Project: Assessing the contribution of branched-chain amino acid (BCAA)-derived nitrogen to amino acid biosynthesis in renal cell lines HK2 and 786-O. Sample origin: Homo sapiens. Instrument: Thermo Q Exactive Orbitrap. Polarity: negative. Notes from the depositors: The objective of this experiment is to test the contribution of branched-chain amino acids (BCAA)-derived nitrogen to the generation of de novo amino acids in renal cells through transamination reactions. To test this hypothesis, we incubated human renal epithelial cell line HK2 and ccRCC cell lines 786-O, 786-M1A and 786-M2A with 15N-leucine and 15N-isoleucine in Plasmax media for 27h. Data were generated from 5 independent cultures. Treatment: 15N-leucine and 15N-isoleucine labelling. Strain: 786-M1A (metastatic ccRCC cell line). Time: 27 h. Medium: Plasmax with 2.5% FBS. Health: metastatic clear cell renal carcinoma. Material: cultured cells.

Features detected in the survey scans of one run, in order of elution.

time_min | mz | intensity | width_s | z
10.30 | 146.966 | 4.0e5 | 13 | -
10.30 | 233.924 | 2.4e5 | 40 | -
10.30 | 162.960 | 2.4e5 | 38 | -
10.30 | 292.891 | 1.4e5 | 37 | -
10.30 | 334.896 | 1.3e5 | 10 | -
10.30 | 176.817 | 1.3e5 | 45 | -
10.30 | 188.939 | 1.2e5 | 19 | -
10.30 | 294.903 | 1.1e5 | 13 | -
10.30 | 180.812 | 1.0e5 | 42 | -
10.30 | 196.903 | 7.7e4 | 40 | -
10.30 | 328.879 | 7.2e4 | 10 | -
10.30 | 224.762 | 7.1e4 | 13 | -
10.30 | 311.901 | 6.8e4 | 16 | -
10.30 | 262.907 | 6.1e4 | 14 | -
10.32 | 84.009 | 5.3e5 | 5 | -
10.32 | 313.930 | 3.6e5 | 38 | -
10.32 | 167.851 | 2.3e5 | 89 | -
10.32 | 156.943 | 1.9e5 | 43 | -
10.32 | 330.861 | 7.2e4 | 18 | -
10.32 | 210.931 | 6.6e4 | 25 | -
10.32 | 312.914 | 5.6e4 | 11 | -
10.32 | 312.899 | 5.6e4 | 10 | -
10.32 | 268.924 | 5.3e4 | 9 | -
10.35 | 258.921 | 7.1e4 | 49 | -
10.35 | 286.911 | 7.0e4 | 19 | -
10.35 | 370.868 | 5.9e4 | 16 | -
10.37 | 272.883 | 5.2e5 | 38 | -
10.37 | 310.902 | 2.8e5 | 19 | -
10.37 | 252.884 | 2.0e5 | 38 | -
10.37 | 234.921 | 1.8e5 | 39 | -
10.37 | 273.883 | 1.0e5 | 39 | -
10.37 | 332.859 | 9.1e4 | 16 | -
10.37 | 126.905 | 9.1e4 | 20 | -
10.37 | 350.860 | 8.7e4 | 15 | -
10.37 | 391.908 | 7.7e4 | 16 | -
10.37 | 236.952 | 6.5e4 | 16 | -
10.39 | 235.953 | 4.7e5 | 43 | -
10.39 | 350.040 | 3.4e5 | 9 | -
10.39 | 195.905 | 2.6e5 | 45 | -
10.39 | 664.117 | 2.5e5 | 11 | 1
10.39 | 254.882 | 2.2e5 | 23 | -
10.39 | 372.022 | 1.7e5 | 6 | -
10.39 | 335.011 | 1.5e5 | 6 | -
10.39 | 456.004 | 7.1e4 | 5 | -
10.39 | 412.988 | 6.7e4 | 6 | -
10.39 | 351.036 | 6.4e4 | 6 | -
10.39 | 336.898 | 6.0e4 | 16 | -
10.39 | 314.930 | 5.8e4 | 18 | -
10.41 | 96.969 | 5.7e5 | 73 | -
10.41 | 99.045 | 4.6e5 | 9 | -
10.41 | 129.032 | 3.7e5 | 4 | -
10.41 | 194.868 | 3.2e5 | 91 | -
10.41 | 278.000 | 2.7e5 | 5 | -
10.41 | 411.089 | 1.9e5 | 6 | -
10.41 | 208.934 | 1.8e5 | 44 | -
10.41 | 189.076 | 1.8e5 | 11 | -
10.41 | 94.993 | 1.3e5 | 16 | -
10.41 | 174.077 | 5.7e4 | 11 | -
10.41 | 368.988 | 5.6e4 | 6 | -
10.43 | 103.053 | 5.0e5 | 4 | -
10.43 | 114.936 | 2.8e5 | 57 | -
10.43 | 196.866 | 2.5e5 | 96 | -
10.43 | 198.954 | 2.0e5 | 50 | -
10.43 | 679.106 | 1.5e5 | 14 | -
10.43 | 366.990 | 1.5e5 | 12 | -
10.43 | 223.133 | 1.3e5 | 57 | -
10.43 | 116.934 | 1.3e5 | 172 | -
10.43 | 244.119 | 1.1e5 | 9 | -
10.43 | 265.019 | 1.1e5 | 9 | -
10.43 | 184.061 | 1.1e5 | 7 | -
10.43 | 187.061 | 9.8e4 | 9 | -
10.43 | 157.050 | 9.5e4 | 175 | -
10.43 | 122.033 | 9.1e4 | 28 | -
10.43 | 175.061 | 7.5e4 | 79 | -
10.43 | 245.103 | 7.1e4 | 10 | -
10.45 | 320.010 | 7.3e5 | 7 | -
10.45 | 94.038 | 1.8e5 | 213 | -
10.45 | 680.104 | 1.5e5 | 7 | -
10.45 | 659.120 | 1.2e5 | 11 | -
10.45 | 135.540 | 1.0e5 | 9 | -
10.45 | 406.999 | 9.7e4 | 9 | -
10.45 | 143.044 | 9.0e4 | 4 | -
10.45 | 197.056 | 7.9e4 | 14 | -
10.47 | 406.001 | 3.7e5 | 11 | -
10.47 | 129.540 | 1.1e5 | 7 | -
10.49 | 321.087 | 3.0e5 | 17 | -
10.49 | 346.055 | 2.8e5 | 12 | -
10.49 | 344.023 | 2.0e5 | 10 | -
10.49 | 228.098 | 1.6e5 | 9 | -
10.49 | 289.062 | 1.3e5 | 10 | -
10.49 | 177.033 | 1.2e5 | 10 | -
10.49 | 307.127 | 9.0e4 | 14 | -
10.49 | 404.053 | 6.0e4 | 9 | -
10.51 | 129.038 | 7.8e5 | 6 | -
10.51 | 636.140 | 6.2e5 | 11 | 1
10.51 | 153.033 | 6.2e5 | 13 | -
10.51 | 76.521 | 5.2e5 | 14 | -
10.51 | 273.085 | 4.1e5 | 14 | -
10.51 | 657.124 | 3.3e5 | 12 | -
10.51 | 288.066 | 3.2e5 | 15 | -
